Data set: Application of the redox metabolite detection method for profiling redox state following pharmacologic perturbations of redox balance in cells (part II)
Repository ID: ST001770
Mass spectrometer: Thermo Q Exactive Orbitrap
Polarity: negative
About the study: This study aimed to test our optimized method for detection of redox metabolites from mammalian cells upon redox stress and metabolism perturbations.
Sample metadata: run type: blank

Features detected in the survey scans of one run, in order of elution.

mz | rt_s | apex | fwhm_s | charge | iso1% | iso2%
235.182 | 95 | 1.9e4 | 17 | - | - | -
126.093 | 95 | 1.8e4 | 15 | - | - | -
225.161 | 95 | 1.8e4 | 20 | - | - | -
254.076 | 95 | 1.7e4 | 9 | - | - | -
229.108 | 95 | 1.7e4 | 13 | - | - | -
353.217 | 95 | 1.7e4 | 4 | - | - | -
293.143 | 95 | 1.7e4 | 7 | - | - | -
233.191 | 95 | 1.5e4 | 9 | - | - | -
224.028 | 97 | 3.0e4 | 10 | - | - | -
170.102 | 97 | 2.9e4 | 20 | - | - | -
251.148 | 97 | 2.3e4 | 20 | - | - | -
220.936 | 97 | 2.2e4 | 12 | - | - | -
268.925 | 97 | 1.9e4 | 17 | - | - | -
133.014 | 97 | 1.7e4 | 9 | - | - | -
238.913 | 97 | 1.7e4 | 9 | - | - | -
321.107 | 97 | 1.6e4 | 9 | - | - | -
374.045 | 97 | 1.6e4 | 7 | - | - | -
367.947 | 97 | 1.4e4 | 7 | - | - | -
299.187 | 97 | 1.4e4 | 4 | - | - | -
237.150 | 97 | 1.4e4 | 13 | - | - | -
122.025 | 100 | 3.1e4 | 17 | - | - | -
327.191 | 100 | 2.7e4 | 9 | - | - | -
166.045 | 100 | 2.5e4 | 9 | - | - | -
447.065 | 100 | 2.5e4 | 7 | - | - | -
213.067 | 100 | 2.4e4 | 28 | - | - | -
667.472 | 100 | 2.4e4 | 7 | - | - | -
247.170 | 100 | 2.3e4 | 7 | - | - | -
111.009 | 100 | 2.3e4 | 11 | - | - | -
192.911 | 100 | 2.2e4 | 13 | - | - | -
330.895 | 100 | 2.0e4 | 7 | - | - | -
227.093 | 100 | 2.0e4 | 37 | - | - | -
226.109 | 100 | 1.8e4 | 7 | - | - | -
115.921 | 100 | 1.7e4 | 13 | - | - | -
354.879 | 100 | 1.6e4 | 4 | - | - | -
221.150 | 100 | 1.5e4 | 7 | - | - | -
305.248 | 100 | 1.5e4 | 7 | - | - | -
231.175 | 100 | 1.4e4 | 4 | - | - | -
373.046 | 102 | 2.8e4 | 11 | - | - | -
257.240 | 102 | 2.8e4 | 22 | - | - | -
183.139 | 102 | 2.5e4 | 20 | - | - | -
132.900 | 102 | 2.4e4 | 9 | - | - | -
227.165 | 102 | 2.4e4 | 9 | - | - | -
225.026 | 102 | 2.3e4 | 11 | - | - | -
291.160 | 102 | 1.8e4 | 4 | - | - | -
367.359 | 102 | 1.7e4 | 13 | - | - | -
266.151 | 102 | 1.7e4 | 13 | - | - | -
121.004 | 102 | 1.7e4 | 20 | - | - | -
238.870 | 102 | 1.6e4 | 11 | - | - | -
409.261 | 102 | 1.6e4 | 7 | - | - | -
691.556 | 102 | 1.5e4 | 7 | - | - | -
299.202 | 102 | 1.3e4 | 9 | - | - | -
237.871 | 103 | 1.5e4 | 8 | - | - | -
160.893 | 104 | 2.6e4 | 9 | - | - | -
197.166 | 104 | 2.2e4 | 26 | - | - | -
401.292 | 104 | 2.2e4 | 9 | - | - | -
263.165 | 104 | 2.1e4 | 7 | - | - | -
300.939 | 104 | 1.9e4 | 7 | - | - | -
241.109 | 104 | 1.9e4 | 4 | - | - | -
149.061 | 106 | 3.1e4 | 103 | - | - | -
97.041 | 106 | 2.8e4 | 17 | - | - | -
409.167 | 106 | 2.8e4 | 20 | - | - | -
423.222 | 106 | 2.4e4 | 13 | - | - | -
283.192 | 106 | 2.2e4 | 9 | - | - | -
241.181 | 106 | 2.2e4 | 15 | - | - | -
226.181 | 106 | 1.8e4 | 9 | - | - | -
138.944 | 106 | 1.7e4 | 9 | - | - | -
299.259 | 106 | 1.6e4 | 9 | - | - | -
227.093 | 106 | 1.6e4 | 4 | - | - | -
341.206 | 106 | 1.6e4 | 4 | - | - | -
350.839 | 106 | 1.6e4 | 9 | - | - | -
355.099 | 106 | 1.5e4 | 7 | - | - | -
328.156 | 106 | 1.4e4 | 7 | - | - | -
309.153 | 106 | 1.4e4 | 7 | - | - | -
246.930 | 107 | 1.4e4 | 9 | - | - | -
223.171 | 108 | 2.9e4 | 5 | - | - | -
372.067 | 108 | 2.6e4 | 9 | - | - | -
194.952 | 108 | 2.5e4 | 9 | - | - | -
356.997 | 108 | 2.3e4 | 24 | - | - | -
293.196 | 108 | 2.2e4 | 7 | - | - | -
225.161 | 108 | 2.2e4 | 9 | - | - | -
207.012 | 108 | 2.1e4 | 17 | - | - | -
255.197 | 108 | 2.0e4 | 13 | - | - | -
115.007 | 108 | 2.0e4 | 11 | - | - | -
266.929 | 108 | 2.0e4 | 7 | - | - | -
315.894 | 108 | 1.9e4 | 7 | - | - | -
229.181 | 108 | 1.8e4 | 13 | - | - | -
462.995 | 108 | 1.8e4 | 15 | - | - | -
386.183 | 108 | 1.5e4 | 17 | - | - | -
243.124 | 108 | 1.5e4 | 7 | - | - | -
239.067 | 108 | 1.4e4 | 13 | - | - | -
250.152 | 108 | 1.3e4 | 7 | - | - | -
285.207 | 109 | 2.1e4 | 20 | - | - | -
134.036 | 110 | 3.1e4 | 48 | - | - | -
197.119 | 110 | 3.1e4 | 31 | - | - | -
141.056 | 110 | 3.1e4 | 33 | - | - | -
240.144 | 110 | 2.9e4 | 7 | - | - | -
227.072 | 110 | 2.6e4 | 41 | - | - | -
379.007 | 110 | 2.4e4 | 11 | - | - | -
313.910 | 110 | 2.4e4 | 35 | - | - | -
396.147 | 110 | 2.2e4 | 9 | - | - | -
